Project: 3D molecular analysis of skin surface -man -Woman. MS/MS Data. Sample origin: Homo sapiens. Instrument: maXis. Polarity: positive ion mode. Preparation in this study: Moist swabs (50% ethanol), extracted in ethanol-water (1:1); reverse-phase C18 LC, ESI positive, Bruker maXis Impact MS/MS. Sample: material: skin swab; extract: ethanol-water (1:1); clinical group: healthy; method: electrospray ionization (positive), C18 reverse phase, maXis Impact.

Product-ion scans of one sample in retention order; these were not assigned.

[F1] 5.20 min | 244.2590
114.981 (679); 125.099 (786); 135.054 (750); 154.041 (750); 154.964 (857); 179.155 (786); 189.929 (1000); 207.184 (625); 212.068 (714); 225.180 (607)

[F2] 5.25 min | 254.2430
91.055 (1000); 125.022 (880); 133.097 (776); 140.969 (759); 155.112 (897); 195.079 (897); 195.148 (776); 197.097 (742); 211.987 (862); 252.167 (983)

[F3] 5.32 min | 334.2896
102.001 (202); 137.097 (217); 163.143 (178); 181.158 (225); 244.999 (170); 282.152 (206); 298.282 (304); 316.282 (1000); 317.286 (170); 332.181 (202)

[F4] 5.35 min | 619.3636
161.910 (372); 213.075 (338); 357.190 (400); 365.135 (552); 367.056 (386); 413.263 (427); 415.222 (345); 431.268 (352); 581.286 (393); 617.356 (1000)

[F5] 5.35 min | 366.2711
110.073 (694); 161.098 (791); 204.047 (677); 213.049 (1000); 252.122 (726); 263.117 (710); 265.107 (774); 280.170 (791); 330.164 (710); 355.657 (758)

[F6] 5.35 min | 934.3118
97.098 (808); 523.117 (962); 586.223 (789); 627.808 (923); 628.244 (923); 715.333 (981); 744.308 (827); 775.354 (885); 812.193 (1000); 934.310 (923)

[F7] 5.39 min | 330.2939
187.078 (338); 195.126 (397); 227.107 (375); 230.102 (412); 236.097 (404); 289.152 (368); 293.204 (338); 316.118 (338); 328.661 (294); 330.290 (1000)

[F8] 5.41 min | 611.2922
151.108 (130); 275.146 (171); 315.153 (130); 319.183 (121); 330.283 (124); 369.118 (143); 436.912 (127); 564.218 (124); 609.341 (132); 611.299 (1000)

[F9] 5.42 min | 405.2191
119.087 (721); 170.105 (770); 193.115 (770); 206.897 (951); 212.167 (902); 310.934 (770); 379.220 (836); 388.348 (885); 403.200 (1000); 403.247 (836)

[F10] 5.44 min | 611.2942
99.038 (523); 107.087 (663); 154.105 (535); 221.848 (651); 267.172 (686); 337.093 (581); 365.155 (523); 382.230 (546); 597.306 (546); 609.339 (1000)

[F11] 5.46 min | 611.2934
195.151 (593); 212.950 (593); 312.280 (593); 429.155 (604); 480.704 (692); 488.666 (604); 493.093 (604); 573.084 (615); 609.321 (802); 609.364 (1000)

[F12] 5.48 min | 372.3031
123.042 (828); 223.088 (914); 253.220 (1000); 254.249 (800); 258.096 (886); 302.205 (657); 315.192 (543); 337.236 (557); 349.201 (743); 356.371 (814)

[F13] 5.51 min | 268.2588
97.069 (891); 121.104 (891); 125.132 (800); 147.112 (909); 162.958 (782); 220.128 (837); 221.231 (855); 229.218 (855); 251.165 (837); 252.207 (1000)

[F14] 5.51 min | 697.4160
98.976 (602); 225.168 (687); 259.074 (614); 266.118 (626); 319.165 (626); 381.152 (626); 454.232 (639); 509.315 (1000); 535.328 (602); 546.372 (639)

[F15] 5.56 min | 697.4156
161.136 (551); 165.127 (531); 205.161 (551); 223.172 (541); 243.131 (531); 282.146 (551); 462.303 (520); 479.188 (510); 509.317 (1000); 695.411 (541)

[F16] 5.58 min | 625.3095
227.128 (114); 247.123 (81); 341.118 (79); 434.117 (79); 437.204 (119); 536.089 (79); 616.087 (97); 622.351 (87); 623.300 (83); 625.318 (1000)

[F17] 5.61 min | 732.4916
264.274 (116); 271.047 (130); 300.288 (112); 318.156 (116); 318.300 (1000); 319.302 (314); 437.192 (228); 438.189 (149); 528.127 (112); 730.467 (124)

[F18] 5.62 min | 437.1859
86.067 (294); 135.116 (237); 198.112 (249); 221.163 (266); 329.307 (243); 347.146 (243); 361.438 (249); 368.151 (299); 435.277 (1000); 435.652 (316)

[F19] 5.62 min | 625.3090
210.107 (82); 295.122 (78); 319.225 (90); 351.185 (91); 437.182 (114); 542.188 (83); 615.749 (83); 622.350 (80); 623.305 (83); 625.318 (1000)

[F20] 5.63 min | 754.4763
251.298 (87); 303.112 (83); 356.987 (81); 400.184 (83); 403.247 (83); 407.202 (102); 421.936 (88); 423.237 (80); 437.195 (1000); 438.194 (345)

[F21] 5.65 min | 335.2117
93.123 (570); 181.051 (681); 199.046 (570); 206.128 (639); 266.148 (528); 269.264 (584); 287.149 (695); 287.206 (639); 325.034 (834); 333.199 (1000)

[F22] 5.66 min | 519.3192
92.929 (708); 109.072 (800); 192.085 (785); 233.079 (753); 235.281 (785); 291.163 (692); 360.788 (723); 465.281 (769); 517.256 (1000); 517.315 (753)

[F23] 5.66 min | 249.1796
76.046 (598); 135.051 (1000); 135.081 (494); 136.059 (644); 189.126 (494); 192.994 (483); 219.093 (471); 238.114 (517); 247.135 (310); 249.181 (402)

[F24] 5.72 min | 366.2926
119.080 (510); 125.850 (427); 191.162 (448); 232.769 (625); 241.077 (406); 301.174 (458); 309.297 (458); 333.172 (427); 334.030 (521); 366.293 (1000)

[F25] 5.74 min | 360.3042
132.105 (214); 157.117 (118); 179.078 (116); 249.113 (135); 255.235 (239); 256.235 (130); 323.869 (118); 326.655 (170); 358.670 (128); 360.309 (1000)

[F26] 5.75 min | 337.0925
91.064 (299); 191.820 (191); 225.108 (273); 232.050 (232); 234.763 (227); 259.158 (201); 289.166 (206); 318.153 (253); 322.174 (232); 335.220 (1000)

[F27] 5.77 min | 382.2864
132.100 (1000); 295.048 (981); 299.151 (884); 317.174 (788); 344.190 (788); 361.174 (788); 362.245 (808); 365.242 (808); 380.167 (942); 380.221 (827)

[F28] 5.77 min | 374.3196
221.069 (153); 231.112 (130); 233.201 (142); 237.215 (130); 255.231 (272); 277.180 (156); 290.084 (168); 333.206 (133); 353.196 (168); 374.323 (1000)

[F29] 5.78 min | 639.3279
143.109 (494); 175.116 (678); 215.111 (484); 301.292 (473); 337.106 (1000); 338.106 (473); 343.128 (473); 374.141 (473); 383.149 (591); 485.376 (473)

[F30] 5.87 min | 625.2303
243.022 (136); 292.857 (142); 307.190 (155); 311.125 (474); 337.104 (1000); 338.104 (215); 583.201 (136); 587.424 (158); 614.324 (147); 623.340 (139)

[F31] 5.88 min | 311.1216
105.034 (666); 142.943 (1000); 173.062 (565); 180.102 (565); 185.096 (637); 218.169 (754); 245.059 (507); 293.213 (522); 294.221 (536); 309.123 (565)

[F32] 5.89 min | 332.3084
149.059 (957); 150.060 (350); 171.101 (513); 203.107 (453); 222.180 (350); 259.280 (444); 291.163 (393); 297.288 (393); 314.306 (1000); 328.135 (350)

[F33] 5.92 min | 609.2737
144.060 (312); 293.163 (295); 311.128 (830); 337.107 (1000); 343.129 (824); 401.216 (261); 552.245 (290); 606.421 (284); 607.341 (392); 607.370 (403)

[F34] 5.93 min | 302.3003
95.083 (162); 136.910 (112); 231.956 (110); 266.281 (108); 281.300 (114); 283.278 (121); 284.294 (1000); 285.298 (296); 286.296 (110); 300.299 (114)

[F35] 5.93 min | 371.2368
107.053 (209); 142.994 (188); 201.977 (221); 229.094 (250); 255.228 (279); 276.087 (193); 311.126 (205); 329.177 (201); 369.309 (209); 371.238 (1000)

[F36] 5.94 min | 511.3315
127.113 (145); 227.125 (148); 258.276 (151); 338.105 (151); 348.148 (161); 349.197 (148); 475.373 (184); 509.328 (220); 509.383 (237); 511.338 (1000)

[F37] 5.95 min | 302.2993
117.048 (194); 175.131 (247); 227.182 (167); 235.116 (186); 240.268 (152); 266.280 (403); 283.277 (163); 283.830 (156); 284.291 (1000); 285.294 (350)

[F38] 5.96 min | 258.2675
127.041 (222); 152.085 (339); 199.023 (323); 201.186 (233); 215.058 (328); 218.145 (217); 253.797 (233); 255.111 (238); 256.199 (238); 256.301 (1000)

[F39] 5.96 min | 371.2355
141.904 (714); 227.125 (679); 255.232 (839); 261.116 (768); 263.075 (696); 310.215 (750); 341.165 (911); 363.761 (893); 369.296 (1000); 371.240 (875)

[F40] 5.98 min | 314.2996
104.059 (381); 105.034 (903); 119.087 (478); 142.923 (358); 150.067 (425); 161.128 (351); 228.104 (455); 283.015 (403); 296.297 (1000); 297.302 (776)

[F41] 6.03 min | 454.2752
119.087 (299); 165.124 (359); 244.096 (263); 255.229 (743); 256.231 (299); 256.251 (287); 363.214 (305); 374.325 (353); 383.276 (287); 454.282 (1000)

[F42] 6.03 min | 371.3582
121.034 (196); 214.116 (252); 255.229 (232); 256.253 (188); 276.212 (228); 282.276 (1000); 283.283 (272); 303.201 (208); 369.266 (284); 371.360 (672)

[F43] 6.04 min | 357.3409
255.155 (472); 282.283 (1000); 283.276 (286); 286.164 (286); 310.281 (323); 336.672 (292); 339.167 (292); 342.327 (273); 355.189 (311); 355.258 (286)

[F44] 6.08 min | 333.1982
139.056 (1000); 149.060 (877); 249.126 (796); 272.208 (530); 275.872 (877); 290.772 (673); 290.956 (1000); 314.161 (816); 331.182 (551); 331.685 (571)

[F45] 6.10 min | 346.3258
156.924 (430); 164.080 (504); 224.750 (486); 233.118 (402); 238.221 (420); 253.074 (439); 310.310 (720); 311.311 (420); 328.320 (1000); 344.341 (392)

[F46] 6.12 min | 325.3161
139.127 (380); 141.098 (422); 155.117 (422); 158.991 (397); 267.268 (380); 281.297 (1000); 285.279 (570); 296.291 (389); 304.152 (389); 307.339 (438)

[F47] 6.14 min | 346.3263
163.073 (216); 202.886 (132); 255.226 (150); 273.142 (132); 310.310 (541); 328.319 (1000); 329.317 (190); 330.330 (195); 344.310 (179); 344.345 (135)

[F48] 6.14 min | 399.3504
111.092 (61); 247.150 (61); 268.866 (64); 281.245 (85); 296.294 (1000); 297.298 (217); 298.301 (71); 333.140 (73); 357.143 (126); 358.148 (97)

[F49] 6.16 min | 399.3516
247.032 (111); 281.252 (111); 296.295 (1000); 297.297 (424); 298.294 (101); 333.238 (97); 337.122 (97); 357.147 (158); 358.155 (146); 399.356 (333)

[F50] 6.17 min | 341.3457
105.030 (587); 149.132 (587); 163.070 (600); 219.220 (587); 246.997 (560); 265.071 (560); 296.297 (1000); 322.309 (707); 339.093 (547); 339.329 (654)

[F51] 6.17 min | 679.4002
121.111 (598); 129.883 (573); 176.115 (598); 185.061 (634); 227.128 (573); 366.134 (573); 405.150 (634); 491.303 (939); 578.303 (610); 677.365 (1000)

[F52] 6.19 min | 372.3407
107.045 (344); 253.262 (352); 304.309 (384); 320.329 (328); 336.327 (1000); 337.328 (480); 354.332 (448); 357.150 (360); 370.327 (664); 372.338 (536)

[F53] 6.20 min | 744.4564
227.130 (538); 245.136 (453); 357.146 (1000); 415.223 (590); 561.163 (453); 625.359 (496); 707.431 (521); 708.431 (556); 722.316 (854); 741.430 (521)

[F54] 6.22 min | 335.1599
113.870 (607); 189.126 (449); 200.053 (506); 202.957 (461); 211.156 (618); 253.221 (528); 254.222 (506); 264.275 (461); 315.192 (607); 333.198 (1000)

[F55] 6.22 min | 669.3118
114.093 (266); 184.937 (275); 297.336 (245); 355.153 (782); 356.157 (240); 357.146 (1000); 358.148 (367); 568.856 (253); 667.363 (419); 667.411 (323)

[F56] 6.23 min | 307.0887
153.101 (292); 163.076 (1000); 164.075 (262); 165.086 (274); 169.084 (286); 194.051 (286); 236.027 (357); 249.154 (268); 264.145 (280); 272.885 (274)

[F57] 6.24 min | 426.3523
99.046 (667); 109.106 (679); 111.044 (617); 117.091 (704); 135.118 (679); 180.166 (704); 307.271 (951); 326.227 (655); 357.145 (1000); 405.165 (802)

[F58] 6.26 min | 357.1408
133.108 (127); 141.092 (138); 147.122 (127); 171.138 (127); 269.246 (279); 309.087 (134); 313.186 (178); 332.199 (284); 333.199 (146); 355.153 (1000)

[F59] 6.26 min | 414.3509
141.984 (247); 295.261 (1000); 296.266 (355); 303.098 (333); 355.143 (274); 355.285 (231); 378.298 (258); 395.262 (280); 399.249 (290); 412.324 (247)

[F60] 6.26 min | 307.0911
91.057 (270); 139.007 (406); 175.144 (324); 246.088 (360); 280.293 (360); 289.176 (324); 305.143 (414); 305.170 (414); 305.271 (432); 307.092 (1000)

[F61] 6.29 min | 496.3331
104.110 (762); 156.090 (667); 236.039 (683); 249.079 (651); 333.111 (921); 358.048 (603); 379.294 (1000); 427.523 (635); 478.323 (667); 493.304 (714)

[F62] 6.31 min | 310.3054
120.060 (174); 122.099 (194); 151.147 (165); 207.089 (182); 248.234 (186); 269.189 (178); 280.297 (293); 292.308 (169); 295.235 (174); 310.305 (1000)

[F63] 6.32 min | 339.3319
105.033 (405); 142.944 (232); 163.076 (582); 166.090 (214); 197.180 (232); 250.932 (241); 295.312 (323); 309.276 (232); 337.104 (1000); 339.335 (896)

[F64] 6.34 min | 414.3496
88.069 (510); 98.107 (562); 150.937 (479); 259.164 (458); 266.944 (521); 292.955 (437); 295.261 (1000); 296.265 (781); 331.239 (448); 347.417 (458)

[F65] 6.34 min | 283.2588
97.094 (702); 125.137 (1000); 195.140 (617); 223.207 (723); 263.237 (723); 281.178 (957)

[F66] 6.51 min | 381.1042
123.119 (678); 148.901 (1000); 169.128 (695); 249.763 (932); 251.193 (729); 305.246 (610); 319.261 (729); 340.147 (881); 345.239 (830); 379.264 (593)

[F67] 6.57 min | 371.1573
148.877 (350); 259.023 (329); 283.264 (972); 284.262 (322); 328.195 (1000); 346.206 (472); 347.209 (314); 352.683 (464); 354.340 (343); 359.824 (343)

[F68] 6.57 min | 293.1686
125.097 (315); 135.118 (292); 151.110 (331); 153.093 (285); 231.214 (423); 273.234 (269); 277.220 (338); 285.932 (300); 291.186 (362); 293.171 (1000)

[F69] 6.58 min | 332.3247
91.049 (716); 148.140 (459); 219.187 (419); 240.267 (1000); 241.277 (689); 280.133 (419); 293.176 (743); 293.207 (487); 297.184 (608); 312.315 (568)

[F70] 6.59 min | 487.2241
173.101 (388); 222.987 (425); 240.978 (395); 261.123 (455); 365.145 (858); 383.154 (425); 401.154 (493); 419.177 (977); 420.187 (731); 442.189 (1000)

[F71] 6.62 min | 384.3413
102.089 (51); 109.106 (64); 193.024 (66); 267.145 (52); 272.819 (61); 280.150 (53); 283.264 (295); 284.259 (78); 375.709 (63); 384.346 (1000)

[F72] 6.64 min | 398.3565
107.868 (512); 160.992 (465); 203.183 (465); 240.145 (675); 301.144 (512); 309.281 (1000); 310.316 (477); 353.310 (477); 362.289 (558); 396.344 (581)

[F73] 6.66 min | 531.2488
107.009 (327); 137.059 (376); 183.790 (321); 236.963 (346); 245.131 (334); 269.166 (315); 343.234 (321); 371.240 (1000); 513.338 (782); 529.353 (473)

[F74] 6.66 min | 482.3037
218.095 (219); 221.041 (246); 231.147 (202); 239.137 (219); 265.216 (202); 272.162 (263); 283.263 (1000); 301.137 (202); 372.159 (294); 402.359 (316)

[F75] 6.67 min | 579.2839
142.984 (79); 177.109 (81); 298.186 (88); 301.141 (1000); 302.143 (318); 303.152 (253); 305.180 (87); 386.150 (79); 560.167 (101); 577.333 (99)

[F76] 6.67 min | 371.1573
243.149 (89); 248.808 (96); 252.982 (87); 283.259 (109); 301.145 (124); 302.143 (163); 354.321 (86); 363.760 (87); 369.387 (263); 371.162 (1000)

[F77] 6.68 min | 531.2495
142.941 (96); 171.109 (70); 242.954 (56); 265.123 (66); 368.701 (56); 369.213 (84); 386.166 (65); 387.237 (107); 388.257 (65); 531.256 (1000)

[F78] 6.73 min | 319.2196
203.959 (340); 263.079 (410); 272.248 (400); 273.188 (370); 274.891 (340); 296.722 (280); 296.811 (240); 301.233 (300); 316.345 (270); 317.210 (1000)

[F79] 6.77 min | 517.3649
177.125 (398); 227.137 (407); 245.772 (398); 257.111 (481); 366.129 (426); 482.367 (407); 493.671 (426); 497.337 (417); 513.569 (398); 517.367 (1000)

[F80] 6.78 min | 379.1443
109.104 (305); 140.051 (475); 205.097 (399); 244.859 (297); 338.102 (288); 339.163 (534); 347.020 (297); 355.124 (356); 377.091 (1000); 377.226 (517)

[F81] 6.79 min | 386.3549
163.064 (94); 203.042 (94); 297.275 (146); 299.291 (96); 310.948 (96); 324.331 (123); 325.332 (94); 343.001 (99); 350.700 (94); 386.359 (1000)

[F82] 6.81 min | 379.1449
106.942 (470); 113.119 (554); 128.953 (494); 243.072 (674); 281.217 (663); 368.258 (627); 373.375 (615); 377.100 (542); 377.251 (1000); 377.285 (759)

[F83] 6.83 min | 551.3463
109.100 (444); 156.073 (437); 166.090 (484); 232.123 (460); 409.708 (492); 465.248 (1000); 466.241 (722); 527.314 (476); 545.856 (675); 549.304 (437)

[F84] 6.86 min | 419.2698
107.986 (176); 114.095 (173); 132.104 (360); 171.083 (209); 312.295 (219); 329.188 (180); 348.940 (183); 356.194 (170); 416.374 (598); 417.378 (1000)

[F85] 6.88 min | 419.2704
132.141 (278); 163.042 (295); 166.093 (267); 222.156 (290); 250.901 (301); 293.133 (267); 380.244 (517); 388.246 (307); 417.380 (1000); 417.747 (284)

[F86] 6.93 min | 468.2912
213.220 (61); 232.123 (63); 243.202 (62); 338.241 (65); 456.207 (62); 457.808 (59); 458.284 (59); 458.804 (59); 466.329 (110); 468.298 (1000)

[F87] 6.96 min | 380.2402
191.093 (36); 285.162 (31); 296.181 (33); 297.199 (32); 312.279 (32); 341.212 (50); 359.228 (50); 361.183 (32); 369.245 (36); 380.243 (1000)

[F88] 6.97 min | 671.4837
133.088 (357); 177.027 (248); 252.008 (240); 257.247 (319); 302.268 (240); 503.307 (277); 605.411 (714); 606.431 (580); 607.264 (319); 671.493 (1000)

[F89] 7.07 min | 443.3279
123.121 (35); 180.177 (37); 246.231 (32); 257.990 (36); 312.293 (35); 325.307 (57); 326.319 (44); 383.191 (31); 385.190 (45); 443.333 (1000)

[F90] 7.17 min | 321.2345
95.052 (186); 134.040 (229); 233.182 (223); 292.254 (202); 293.204 (282); 319.115 (192); 319.158 (223); 319.187 (223); 319.215 (229); 321.236 (1000)

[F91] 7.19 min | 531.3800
157.921 (47); 227.134 (49); 291.173 (64); 306.674 (62); 311.296 (100); 411.292 (52); 516.881 (46); 529.317 (46); 529.347 (74); 531.387 (1000)

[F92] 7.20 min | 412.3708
102.095 (189); 112.909 (177); 149.142 (173); 241.191 (193); 245.183 (189); 311.292 (1000); 312.300 (552); 389.855 (198); 402.652 (185); 410.396 (181)

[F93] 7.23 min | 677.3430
184.074 (194); 195.056 (304); 265.174 (224); 365.138 (259); 453.338 (217); 556.749 (209); 557.408 (281); 558.409 (319); 674.300 (202); 677.349 (1000)

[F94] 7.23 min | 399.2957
118.855 (814); 123.079 (700); 147.078 (586); 157.017 (629); 161.204 (943); 252.071 (586); 265.713 (629); 312.298 (1000); 338.827 (671); 358.262 (643)

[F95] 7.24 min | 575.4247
175.962 (445); 288.919 (403); 366.141 (445); 405.128 (428); 413.378 (1000); 414.401 (428); 454.135 (378); 480.080 (420); 523.176 (462); 534.789 (403)

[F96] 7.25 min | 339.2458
101.074 (438); 200.027 (315); 281.173 (323); 319.275 (362); 319.300 (308); 321.160 (308); 334.318 (346); 337.105 (984); 337.232 (338); 339.247 (1000)

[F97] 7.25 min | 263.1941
92.062 (418); 180.992 (418); 208.098 (439); 257.258 (510); 261.109 (1000); 263.198 (367)

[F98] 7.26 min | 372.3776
246.063 (889); 261.129 (1000); 291.214 (741); 292.213 (778); 311.089 (871); 312.297 (797); 326.331 (852); 346.235 (778); 354.368 (834); 370.354 (815)

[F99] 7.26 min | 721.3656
159.119 (375); 181.059 (290); 226.958 (296); 231.202 (335); 277.196 (283); 338.102 (322); 355.274 (329); 601.415 (513); 719.513 (401); 721.376 (1000)

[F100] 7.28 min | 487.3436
135.067 (758); 197.144 (724); 285.166 (827); 299.212 (758); 420.719 (810); 448.153 (758); 468.403 (879); 472.989 (827); 485.266 (1000); 485.327 (913)

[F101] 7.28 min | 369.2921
204.949 (202); 283.273 (245); 318.195 (324); 329.174 (250); 353.352 (197); 354.367 (612); 354.427 (245); 367.174 (207); 367.212 (356); 369.297 (1000)

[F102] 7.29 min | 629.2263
105.038 (143); 119.087 (130); 123.075 (122); 261.117 (168); 403.463 (127); 427.214 (189); 499.308 (127); 546.838 (149); 626.703 (154); 629.235 (1000)

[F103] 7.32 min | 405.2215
250.157 (130); 255.223 (168); 273.270 (134); 275.212 (134); 325.272 (1000); 326.278 (702); 341.316 (154); 367.209 (137); 402.353 (182); 403.363 (267)

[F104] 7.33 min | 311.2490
111.081 (754); 111.117 (789); 163.141 (737); 181.097 (737); 226.922 (772); 230.749 (1000); 236.835 (877); 238.225 (824); 276.279 (737); 293.295 (772)

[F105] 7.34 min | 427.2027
123.867 (681); 142.823 (826); 142.901 (710); 175.073 (696); 260.920 (623); 269.212 (667); 311.294 (1000); 337.232 (725); 424.984 (623); 425.295 (652)

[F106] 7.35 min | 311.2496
105.030 (446); 167.079 (576); 195.181 (446); 202.903 (446); 205.192 (478); 211.208 (467); 266.200 (598); 273.195 (566); 284.206 (500); 285.172 (1000)

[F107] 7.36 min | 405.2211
217.033 (229); 257.278 (221); 273.221 (217); 278.198 (209); 325.271 (1000); 326.271 (305); 369.432 (185); 381.709 (205); 403.290 (614); 405.221 (241)

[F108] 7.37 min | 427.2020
82.968 (92); 142.939 (98); 156.947 (102); 226.954 (94); 252.166 (116); 298.362 (98); 330.138 (112); 396.886 (98); 425.280 (155); 427.208 (1000)

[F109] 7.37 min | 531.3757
177.788 (657); 189.112 (612); 223.159 (686); 273.176 (612); 324.840 (567); 355.296 (672); 446.288 (731); 511.807 (642); 529.250 (657); 529.347 (1000)

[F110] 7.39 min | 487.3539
105.075 (699); 175.875 (699); 188.070 (753); 206.045 (726); 230.222 (753); 333.408 (671); 376.141 (753); 377.173 (740); 467.125 (713); 485.331 (1000)

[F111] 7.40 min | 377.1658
134.091 (615); 193.126 (500); 195.122 (1000); 219.128 (577); 224.106 (500); 309.147 (513); 312.269 (513); 353.154 (615); 357.295 (525); 375.290 (525)

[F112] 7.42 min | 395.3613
103.057 (607); 131.089 (1000); 133.104 (512); 135.114 (512); 174.137 (536); 247.010 (476); 325.677 (559); 349.777 (548); 363.241 (583); 377.325 (702)

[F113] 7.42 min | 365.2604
106.886 (803); 226.955 (750); 241.984 (857); 250.173 (1000); 276.325 (536); 289.291 (607); 289.328 (518); 363.194 (857); 363.222 (625); 363.271 (536)

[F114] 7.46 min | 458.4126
221.133 (200); 259.934 (195); 303.919 (195); 335.410 (209); 339.325 (1000); 340.327 (298); 423.474 (218); 443.341 (369); 445.935 (227); 456.408 (369)

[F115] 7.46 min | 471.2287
121.102 (727); 141.058 (764); 142.164 (927); 277.007 (909); 316.709 (855); 347.242 (745); 379.441 (1000); 391.354 (818); 411.280 (745); 415.233 (764)

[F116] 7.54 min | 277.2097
99.919 (70); 162.090 (199); 181.127 (279); 193.085 (184); 241.167 (214); 275.242 (179); 277.212 (1000)

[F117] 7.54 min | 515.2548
189.131 (539); 263.131 (568); 389.719 (490); 409.185 (598); 436.372 (755); 475.196 (510); 482.823 (755); 483.318 (490); 512.434 (578); 513.323 (1000)

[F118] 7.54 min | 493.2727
185.140 (227); 266.886 (192); 295.297 (180); 301.102 (184); 413.324 (1000); 414.319 (463); 425.275 (180); 460.284 (286); 461.238 (216); 461.308 (216)
